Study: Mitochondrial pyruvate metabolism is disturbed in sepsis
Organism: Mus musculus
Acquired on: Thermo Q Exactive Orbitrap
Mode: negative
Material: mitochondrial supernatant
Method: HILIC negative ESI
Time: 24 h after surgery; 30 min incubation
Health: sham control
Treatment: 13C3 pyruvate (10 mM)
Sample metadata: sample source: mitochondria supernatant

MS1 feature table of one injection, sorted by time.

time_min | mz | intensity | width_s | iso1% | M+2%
31.80 | 511.473 | 1.8e6 | 11 | 39 | -
31.80 | 587.507 | 1.3e6 | 13 | 38 | -
31.80 | 601.523 | 6.8e5 | 14 | 41 | -
31.80 | 315.252 | 6.5e5 | 14 | - | -
31.80 | 1013.791 | 3.5e5 | 13 | - | -
31.80 | 635.581 | 3.2e5 | 10 | - | -
31.80 | 1036.787 | 3.2e5 | 14 | 68 | -
31.81 | 651.604 | 4.7e5 | 9 | 47 | -
31.81 | 414.357 | 4.1e5 | 14 | - | -
31.81 | 463.353 | 3.6e5 | 22 | - | -
31.82 | 255.225 | 1.6e6 | 13 | 18 | -
31.83 | 554.417 | 3.3e5 | 26 | - | -
31.84 | 255.226 | 1.6e6 | 5 | - | -
31.84 | 212.070 | 5.3e5 | 11 | - | -
31.84 | 1012.788 | 4.6e5 | 14 | - | -
31.85 | 701.593 | 5.6e5 | 14 | - | -
31.86 | 255.241 | 6.0e5 | 11 | - | -
31.86 | 214.079 | 3.5e5 | 294 | - | -
31.86 | 198.186 | 3.0e5 | 29 | - | -
31.87 | 215.073 | 4.2e5 | 296 | - | -
31.87 | 598.516 | 3.2e5 | 92 | - | -
31.87 | 337.234 | 3.2e5 | 14 | - | -
31.88 | 455.420 | 1.4e6 | 14 | 29 | -
31.88 | 413.373 | 5.2e5 | 31 | - | -
31.88 | 301.237 | 4.9e5 | 12 | - | -
31.88 | 147.030 | 3.5e5 | 22 | - | -
31.89 | 583.352 | 5.2e5 | 198 | 34 | -
31.91 | 486.390 | 1.1e6 | 22 | 35 | -
31.91 | 426.368 | 4.8e5 | 18 | - | -
31.91 | 440.348 | 4.5e5 | 16 | - | -
31.92 | 714.507 | 1.2e6 | 183 | 43 | -
31.94 | 113.024 | 1.2e6 | 10 | - | -
31.95 | 425.337 | 1.3e6 | 19 | 29 | -
31.95 | 552.474 | 3.1e5 | 15 | - | -
31.96 | 434.327 | 3.2e5 | 16 | - | -
31.97 | 328.284 | 5.3e5 | 13 | - | -
31.98 | 130.944 | 7.7e6 | 17 | - | -
31.98 | 439.317 | 1.9e6 | 14 | 26 | -
31.98 | 473.359 | 9.6e5 | 17 | - | -
31.98 | 396.310 | 3.6e5 | 17 | - | -
31.99 | 509.432 | 4.1e5 | 31 | - | -
31.99 | 325.076 | 3.8e5 | 13 | - | -
31.99 | 417.106 | 3.1e5 | 13 | - | -
31.99 | 569.509 | 3.1e5 | 13 | - | -
32.00 | 326.268 | 1.3e6 | 13 | 21 | -
32.00 | 399.096 | 9.5e5 | 13 | - | -
32.02 | 481.400 | 1.4e6 | 16 | 31 | -
32.02 | 459.117 | 5.3e5 | 13 | - | -
32.03 | 381.347 | 1.7e6 | 15 | 22 | -
32.03 | 439.353 | 3.8e5 | 20 | - | -
32.04 | 442.372 | 4.7e5 | 17 | - | -
32.04 | 452.337 | 3.8e5 | 20 | - | -
32.07 | 441.369 | 1.6e6 | 17 | - | -
32.07 | 468.416 | 5.6e5 | 64 | 35 | -
32.07 | 492.380 | 3.4e5 | 33 | - | -
32.08 | 528.438 | 4.6e5 | 52 | - | -
32.09 | 281.247 | 7.2e6 | 15 | 19 | -
32.09 | 75.009 | 1.4e6 | 17 | - | -
32.09 | 427.353 | 6.6e5 | 27 | - | -
32.09 | 558.401 | 4.0e5 | 16 | 32 | -
32.09 | 474.362 | 3.3e5 | 15 | - | -
32.11 | 337.320 | 5.7e6 | 14 | 23 | -
32.11 | 499.330 | 3.3e5 | 16 | - | -
32.12 | 818.580 | 1.8e6 | 188 | - | -
32.12 | 532.385 | 5.1e5 | 16 | - | -
32.12 | 888.572 | 4.2e5 | 105 | - | -
32.13 | 838.557 | 7.6e5 | 225 | - | -
32.13 | 321.253 | 4.4e5 | 19 | - | -
32.13 | 456.416 | 4.3e5 | 33 | - | -
32.13 | 868.601 | 3.1e5 | 33 | - | -
32.14 | 523.375 | 2.2e6 | 19 | - | -
32.14 | 539.370 | 1.0e6 | 18 | 33 | -
32.14 | 397.342 | 7.8e5 | 18 | - | -
32.15 | 401.337 | 1.2e6 | 46 | - | -
32.19 | 314.268 | 3.2e5 | 14 | - | -
32.20 | 524.378 | 7.2e5 | 17 | - | -
32.21 | 402.340 | 3.3e5 | 27 | - | -
32.21 | 509.359 | 3.3e5 | 24 | - | -
32.22 | 331.265 | 1.3e6 | 293 | - | -
32.26 | 265.227 | 4.2e5 | 24 | - | -
32.27 | 453.369 | 1.3e6 | 47 | 24 | -
32.28 | 422.337 | 3.3e5 | 14 | - | -
32.29 | 568.506 | 1.4e6 | 13 | 39 | -
32.29 | 420.358 | 3.4e5 | 22 | - | -
32.30 | 393.347 | 3.2e6 | 17 | 27 | -
32.31 | 531.474 | 6.0e5 | 18 | 35 | -
32.31 | 210.059 | 4.1e5 | 315 | - | -
32.32 | 212.081 | 4.6e5 | 6 | - | -
32.33 | 506.378 | 1.6e6 | 219 | - | -
32.33 | 447.442 | 3.8e5 | 21 | - | -
32.33 | 492.416 | 3.7e5 | 16 | - | -
32.34 | 417.332 | 1.1e6 | 16 | - | -
32.35 | 147.030 | 3.1e5 | 6 | - | -
32.39 | 470.440 | 3.9e5 | 13 | - | -
32.41 | 269.247 | 1.3e6 | 27 | 20 | -
32.41 | 536.443 | 6.8e5 | 15 | 39 | -
32.42 | 147.030 | 3.4e5 | 6 | - | -
32.43 | 75.009 | 1.3e6 | 6 | - | -
32.43 | 469.437 | 1.2e6 | 14 | - | -
32.43 | 473.395 | 4.9e5 | 22 | - | -
32.43 | 444.388 | 3.4e5 | 19 | - | -
32.43 | 868.601 | 3.2e5 | 29 | - | -
32.45 | 486.427 | 3.3e5 | 17 | - | -
32.46 | 443.384 | 1.2e6 | 41 | - | -
32.46 | 299.269 | 1.2e6 | 18 | - | -
32.47 | 325.320 | 7.5e5 | 19 | - | -
32.49 | 522.427 | 3.1e5 | 29 | - | -
32.51 | 98.061 | 6.1e5 | 21 | - | -
32.52 | 455.421 | 2.3e6 | 16 | 29 | -
32.53 | 441.332 | 3.2e5 | 16 | - | -
32.54 | 469.400 | 1.5e6 | 15 | 30 | -
32.54 | 534.464 | 1.2e6 | 14 | 35 | -
32.58 | 339.299 | 1.3e6 | 56 | - | -
32.58 | 130.944 | 6.9e6 | 121 | - | -
32.58 | 353.315 | 5.1e6 | 14 | 25 | 2
32.58 | 329.198 | 1.0e6 | 16 | 22 | -
32.58 | 147.030 | 3.7e5 | 6 | - | -
32.58 | 516.406 | 3.6e5 | 17 | - | -
32.62 | 487.374 | 1.4e6 | 20 | 28 | -
32.63 | 513.346 | 6.6e5 | 25 | - | -
32.63 | 383.326 | 6.0e5 | 21 | - | -
32.64 | 346.284 | 4.8e5 | 205 | - | -
32.65 | 463.327 | 1.2e6 | 240 | 24 | -
32.66 | 341.315 | 8.9e5 | 18 | - | -
32.66 | 454.353 | 4.2e5 | 28 | - | -
32.67 | 323.305 | 8.9e5 | 22 | - | -
32.67 | 433.387 | 3.1e5 | 14 | - | -
32.69 | 147.030 | 3.2e5 | 2 | - | -
32.71 | 432.383 | 9.8e5 | 17 | - | -
32.71 | 394.331 | 6.9e5 | 16 | 28 | -
32.72 | 403.305 | 3.0e5 | 157 | - | -
32.73 | 147.030 | 3.3e5 | 7 | - | -
32.75 | 482.432 | 3.4e5 | 46 | - | -
32.78 | 840.573 | 9.4e6 | 266 | - | -
32.78 | 537.390 | 5.4e6 | 22 | 31 | 6
32.78 | 335.268 | 1.5e6 | 25 | - | -
32.79 | 455.384 | 9.0e6 | 17 | 27 | -
32.79 | 553.385 | 2.9e6 | 22 | 33 | -
32.80 | 395.363 | 7.5e6 | 15 | 24 | 3
32.80 | 415.353 | 4.7e5 | 28 | 27 | -
32.81 | 336.272 | 3.5e5 | 25 | - | -
32.82 | 439.361 | 8.5e5 | 18 | - | -
32.83 | 457.391 | 3.5e5 | 16 | - | -
32.84 | 438.358 | 3.0e6 | 20 | - | -
32.84 | 431.340 | 4.8e5 | 16 | - | -
32.84 | 868.601 | 3.3e5 | 10 | - | -
32.85 | 75.009 | 1.4e6 | 35 | - | -
32.85 | 378.336 | 9.2e5 | 17 | - | -
32.85 | 457.363 | 8.4e5 | 28 | 29 | -
32.86 | 465.405 | 5.0e5 | 18 | - | -
32.86 | 483.416 | 3.1e5 | 13 | - | -
32.89 | 568.506 | 8.0e5 | 15 | - | -
32.91 | 469.364 | 8.2e5 | 21 | 31 | -
32.92 | 113.024 | 1.4e6 | 70 | - | -
32.94 | 279.243 | 1.5e6 | 32 | 19 | -
32.94 | 891.591 | 7.1e5 | 232 | - | -
32.96 | 495.416 | 3.1e5 | 63 | - | -
32.97 | 345.281 | 2.2e6 | 240 | - | -
32.97 | 527.406 | 4.4e5 | 18 | - | -
32.97 | 147.030 | 3.2e5 | 5 | - | -
32.98 | 424.389 | 1.0e6 | 22 | 33 | -
32.98 | 134.895 | 3.1e5 | 113 | - | -
33.00 | 841.576 | 4.7e6 | 270 | - | -
33.01 | 469.437 | 2.1e6 | 17 | 34 | -
33.02 | 818.587 | 2.0e6 | 91 | - | -
33.02 | 790.558 | 3.3e5 | 153 | - | -
33.04 | 484.411 | 4.3e5 | 28 | - | -
33.04 | 147.030 | 3.0e5 | 5 | - | -
33.06 | 480.453 | 3.6e5 | 24 | - | -
33.07 | 147.030 | 3.8e5 | 4 | - | -
33.09 | 507.371 | 3.7e5 | 156 | - | -
33.10 | 75.009 | 1.3e6 | 16 | - | -
33.11 | 445.353 | 1.2e6 | 152 | - | -
33.13 | 505.374 | 5.5e6 | 233 | - | -
33.13 | 842.590 | 3.7e6 | 245 | - | -
33.13 | 818.585 | 2.1e6 | 14 | 64 | -
33.13 | 866.589 | 1.8e6 | 235 | 55 | -
33.13 | 815.561 | 9.4e5 | 263 | - | -
33.13 | 554.454 | 3.2e5 | 30 | - | -
33.14 | 742.538 | 6.3e5 | 150 | - | -
33.14 | 411.358 | 5.0e5 | 16 | - | -
33.14 | 147.030 | 3.9e5 | 6 | - | -
33.14 | 283.253 | 3.5e5 | 8 | - | -
33.16 | 471.379 | 5.1e5 | 18 | - | -
33.17 | 492.405 | 8.5e5 | 17 | - | -
33.17 | 283.254 | 4.7e5 | 8 | - | -
33.17 | 214.081 | 4.3e5 | 285 | - | -
33.18 | 790.536 | 6.9e5 | 205 | - | -
33.19 | 740.523 | 1.1e6 | 159 | 46 | -
33.19 | 523.411 | 4.6e5 | 43 | - | -
33.20 | 213.074 | 6.0e5 | 259 | - | -
33.21 | 828.574 | 3.4e5 | 97 | - | -
33.21 | 615.539 | 3.2e5 | 16 | - | -
33.22 | 791.540 | 3.8e5 | 164 | - | -
33.22 | 516.405 | 3.7e5 | 14 | 33 | -
33.23 | 466.437 | 5.6e5 | 17 | 36 | -
33.24 | 697.438 | 5.8e5 | 143 | - | -
33.24 | 283.255 | 4.3e5 | 12 | - | -
33.25 | 844.595 | 5.6e5 | 217 | - | -
33.25 | 850.557 | 3.0e5 | 225 | - | -
33.26 | 762.506 | 3.8e6 | 114 | 46 | -
33.26 | 429.369 | 2.3e6 | 28 | - | -
33.26 | 818.585 | 2.0e6 | 18 | - | -
33.27 | 766.538 | 2.0e6 | 211 | - | -
33.27 | 814.558 | 1.9e6 | 281 | - | -
33.27 | 788.521 | 1.5e6 | 146 | 50 | -
33.27 | 463.389 | 4.1e5 | 42 | - | -
33.29 | 843.593 | 1.9e6 | 252 | - | -
33.29 | 212.080 | 4.6e5 | 19 | - | -
33.30 | 526.459 | 1.2e6 | 42 | 33 | -
33.30 | 309.290 | 5.4e5 | 28 | - | -
33.30 | 486.390 | 5.1e5 | 18 | - | -
33.35 | 430.372 | 5.6e5 | 30 | - | -
33.36 | 369.347 | 5.9e5 | 25 | 29 | -
33.36 | 212.080 | 4.7e5 | 9 | - | -
33.36 | 743.541 | 3.5e5 | 170 | - | -
33.37 | 214.070 | 3.6e6 | 380 | - | -
33.39 | 890.588 | 1.2e6 | 239 | - | -
33.41 | 112.001 | 6.4e5 | 322 | - | -
33.44 | 803.562 | 4.5e5 | 182 | - | -
33.45 | 818.584 | 2.1e6 | 35 | - | -
33.45 | 767.541 | 9.9e5 | 209 | - | -
33.46 | 147.030 | 3.4e5 | 9 | - | -
33.48 | 568.506 | 7.4e5 | 20 | - | -
33.50 | 509.432 | 8.3e5 | 26 | 33 | -
33.52 | 491.358 | 4.2e5 | 125 | - | -
33.52 | 408.394 | 3.8e5 | 27 | - | -
33.54 | 75.009 | 1.4e6 | 8 | - | -
33.56 | 817.577 | 1.0e7 | 253 | - | -
33.57 | 468.453 | 8.8e5 | 66 | - | -
33.58 | 739.510 | 8.6e5 | 247 | - | -
33.59 | 565.478 | 3.2e5 | 44 | - | -
33.60 | 75.009 | 1.1e6 | 2 | - | -
33.61 | 147.030 | 3.2e5 | 7 | - | -
33.62 | 820.596 | 4.1e5 | 170 | - | -
33.63 | 738.506 | 1.8e6 | 235 | - | -
33.63 | 764.523 | 1.4e6 | 110 | - | -
33.63 | 892.602 | 4.4e5 | 96 | - | -
33.63 | 446.356 | 3.1e5 | 128 | - | -
33.64 | 672.505 | 3.1e5 | 77 | - | -
33.65 | 570.522 | 6.7e5 | 72 | - | -
33.65 | 528.438 | 3.5e5 | 40 | - | -
33.67 | 75.009 | 1.1e6 | 5 | - | -
33.67 | 212.070 | 6.0e5 | 24 | - | -
33.69 | 564.475 | 8.5e5 | 50 | - | -
33.69 | 452.385 | 8.2e5 | 35 | - | -
33.69 | 765.526 | 7.0e5 | 163 | - | -
33.70 | 802.558 | 8.6e5 | 235 | - | -
33.70 | 90.734 | 7.7e5 | 188 | - | -
33.70 | 90.845 | 3.1e5 | 99 | - | -
33.71 | 864.572 | 6.5e6 | 258 | - | -
33.71 | 492.405 | 7.5e5 | 20 | 31 | -
33.72 | 392.363 | 5.0e5 | 34 | - | -
33.73 | 818.585 | 2.1e6 | 46 | - | -
33.75 | 75.009 | 1.1e6 | 6 | - | -
33.76 | 528.474 | 3.0e6 | 55 | - | -
33.77 | 865.576 | 3.5e6 | 258 | - | -
33.77 | 868.602 | 4.2e5 | 77 | - | -
33.79 | 471.380 | 4.3e5 | 25 | - | -
33.81 | 75.009 | 1.1e6 | 3 | - | -
33.82 | 90.733 | 4.7e5 | 138 | - | -
33.85 | 75.009 | 1.2e6 | 3 | - | -
33.87 | 453.369 | 4.6e5 | 23 | - | -
33.88 | 514.459 | 6.7e5 | 62 | 39 | -
33.90 | 408.347 | 4.5e5 | 20 | 30 | -
33.93 | 75.009 | 1.2e6 | 3 | - | -
33.99 | 818.588 | 1.9e6 | 23 | - | -
33.99 | 529.478 | 1.0e6 | 54 | - | -
33.99 | 542.453 | 6.5e5 | 28 | - | -
33.99 | 556.470 | 6.1e5 | 18 | 30 | -
34.05 | 578.490 | 3.1e6 | 28 | - | -
34.05 | 594.485 | 9.4e5 | 24 | - | -
34.08 | 147.030 | 4.2e5 | 21 | - | -
34.10 | 595.489 | 3.4e5 | 23 | - | -
34.16 | 75.009 | 1.5e6 | 12 | - | -
34.16 | 139.040 | 3.3e5 | 134 | - | -
34.22 | 579.494 | 1.2e6 | 28 | - | -
34.27 | 147.030 | 4.1e5 | 11 | - | -
34.27 | 145.014 | 3.0e5 | 40 | - | -
34.33 | 130.944 | 9.0e6 | 5 | - | -
34.33 | 147.030 | 4.6e5 | 17 | - | -
34.34 | 161.045 | 3.6e6 | 109 | - | -
34.34 | 103.040 | 3.4e6 | 35 | 5 | -
34.34 | 87.009 | 2.7e6 | 61 | - | -
34.34 | 202.108 | 7.0e5 | 31 | - | -
34.34 | 111.081 | 4.1e5 | 50 | - | -
34.34 | 240.123 | 3.3e5 | 14 | - | -
34.35 | 158.118 | 4.7e6 | 18 | - | -
34.35 | 123.012 | 6.9e5 | 26 | - | -
34.36 | 117.056 | 9.3e5 | 29 | - | -
34.36 | 145.087 | 5.3e5 | 39 | - | -
34.36 | 130.087 | 3.5e5 | 21 | - | -
34.40 | 108.996 | 1.7e6 | 16 | - | -
34.41 | 96.960 | 8.0e5 | 28 | - | -
34.41 | 186.077 | 3.4e5 | 36 | - | -
34.42 | 100.934 | 5.7e6 | 124 | - | -
34.42 | 169.017 | 1.4e6 | 20 | - | -
34.42 | 188.092 | 4.0e5 | 32 | - | -
34.45 | 113.024 | 1.8e6 | 149 | - | -
34.45 | 171.066 | 5.0e5 | 36 | - | -
34.45 | 186.973 | 4.2e5 | 11 | - | -
34.46 | 116.928 | 4.6e6 | 13 | - | -
34.46 | 174.113 | 5.2e5 | 25 | - | -
34.48 | 94.981 | 5.8e5 | 14 | - | -
34.49 | 302.232 | 5.8e5 | 35 | - | -
34.50 | 116.928 | 4.8e6 | 46 | - | -
34.50 | 113.022 | 3.8e6 | 20 | 4 | -
34.50 | 172.958 | 3.9e5 | 11 | - | -
34.51 | 130.944 | 9.4e6 | 26 | - | -
34.51 | 169.012 | 7.6e5 | 21 | - | -
34.51 | 318.227 | 5.4e5 | 48 | - | -
34.52 | 308.146 | 4.2e5 | 21 | - | -
34.52 | 176.983 | 3.6e5 | 10 | - | -
34.52 | 218.986 | 3.2e5 | 11 | - | -
34.53 | 99.006 | 1.3e6 | 17 | - | -
34.53 | 240.121 | 4.0e5 | 14 | - | -
34.54 | 112.986 | 1.0e6 | 33 | - | -
34.54 | 99.009 | 8.9e5 | 78 | - | -
34.54 | 183.027 | 5.6e5 | 22 | - | -
34.54 | 204.970 | 5.4e5 | 8 | - | -
34.54 | 166.994 | 5.0e5 | 12 | - | -
34.54 | 210.999 | 4.5e5 | 45 | - | -
34.54 | 171.027 | 4.4e5 | 16 | - | -
34.54 | 208.950 | 3.6e5 | 17 | - | -
34.55 | 185.043 | 1.1e6 | 19 | - | -
34.56 | 246.980 | 9.1e5 | 9 | - | -
34.57 | 181.009 | 2.5e6 | 16 | - | -
34.57 | 116.972 | 8.0e5 | 21 | - | -
34.57 | 235.017 | 7.6e5 | 9 | - | -
34.57 | 275.009 | 3.4e5 | 7 | - | -
34.58 | 303.003 | 1.4e6 | 9 | - | -
34.58 | 141.014 | 7.4e5 | 10 | - | -
34.58 | 212.080 | 4.7e5 | 9 | - | -
34.58 | 288.988 | 4.6e5 | 7 | - | -
34.58 | 221.001 | 4.3e5 | 9 | - | -
34.58 | 328.983 | 3.1e5 | 9 | - | -
34.59 | 157.012 | 5.3e5 | 23 | - | -
34.59 | 291.042 | 3.5e5 | 10 | - | -
34.60 | 248.996 | 1.2e6 | 10 | - | -
34.60 | 385.006 | 6.7e5 | 7 | - | -
34.60 | 443.012 | 4.0e5 | 7 | - | -
34.60 | 267.045 | 3.4e5 | 14 | - | -
34.60 | 263.011 | 5.3e6 | 13 | 7 | -
34.60 | 345.013 | 5.0e6 | 12 | 8 | -
34.60 | 169.048 | 3.7e6 | 25 | 7 | -
34.60 | 427.018 | 2.1e6 | 12 | - | -
34.60 | 277.027 | 1.4e6 | 12 | - | -
34.60 | 330.998 | 1.4e6 | 11 | - | -
34.60 | 413.001 | 7.7e5 | 10 | - | -
34.60 | 317.019 | 7.6e5 | 8 | - | -
34.60 | 373.045 | 3.9e5 | 7 | - | -
34.61 | 251.050 | 1.3e6 | 17 | - | -
34.61 | 359.029 | 5.5e5 | 11 | - | -
34.61 | 155.033 | 4.9e5 | 23 | - | -
34.61 | 143.991 | 4.7e5 | 22 | - | -
34.61 | 113.993 | 3.3e5 | 22 | - | -
34.62 | 276.990 | 4.3e5 | 16 | - | -
34.62 | 358.993 | 3.7e5 | 15 | - | -
34.63 | 209.004 | 2.7e6 | 22 | 6 | -
34.63 | 485.023 | 1.1e6 | 12 | 14 | -
34.63 | 403.020 | 3.7e5 | 12 | - | -
34.63 | 583.022 | 3.2e5 | 10 | - | -
34.64 | 537.016 | 6.6e5 | 15 | - | -
34.64 | 649.030 | 5.4e5 | 9 | 27 | -
34.65 | 455.012 | 1.4e6 | 15 | - | -
34.65 | 333.052 | 1.0e6 | 15 | - | -
34.65 | 509.022 | 7.2e5 | 12 | 14 | -
34.65 | 731.032 | 3.5e5 | 10 | - | -
34.66 | 291.006 | 4.6e6 | 18 | 8 | -
34.66 | 373.009 | 2.9e6 | 16 | 11 | -
34.66 | 633.035 | 9.7e5 | 13 | 20 | -
34.66 | 567.027 | 8.7e5 | 10 | 16 | -
34.66 | 415.056 | 6.4e5 | 13 | - | -
34.66 | 497.060 | 3.9e5 | 12 | - | -
34.66 | 225.024 | 3.5e5 | 18 | - | -
34.66 | 212.080 | 3.2e5 | 5 | - | -
34.67 | 715.037 | 5.7e5 | 13 | 22 | -
34.67 | 591.025 | 3.2e5 | 11 | - | -
34.68 | 469.028 | 6.1e6 | 14 | - | -
34.68 | 551.032 | 2.2e6 | 14 | - | -
34.69 | 127.996 | 5.6e5 | 28 | - | -
34.70 | 224.023 | 1.8e6 | 20 | - | -
34.71 | 619.019 | 3.6e5 | 13 | - | -
34.71 | 552.035 | 3.5e5 | 14 | - | -
34.72 | 470.032 | 8.1e5 | 14 | - | -
34.78 | 127.001 | 9.0e6 | 14 | - | -
34.78 | 212.070 | 3.3e5 | 13 | - | -
34.79 | 402.999 | 4.3e5 | 20 | - | -
34.83 | 147.030 | 3.3e5 | 32 | - | -
34.84 | 130.944 | 8.0e6 | 8 | - | -
34.85 | 130.944 | 8.1e6 | 2 | - | -
34.88 | 299.005 | 1.0e6 | 4 | - | -
34.91 | 447.034 | 8.4e5 | 19 | - | -
34.91 | 320.995 | 5.9e5 | 20 | - | -
34.91 | 212.080 | 3.1e5 | 62 | - | -
34.92 | 529.037 | 3.2e5 | 18 | 30 | -
34.93 | 462.088 | 1.2e6 | 18 | - | -
34.93 | 460.072 | 3.9e5 | 21 | - | -
34.95 | 130.944 | 7.5e6 | 2 | 2 | -
34.96 | 87.045 | 8.9e6 | 32 | - | -
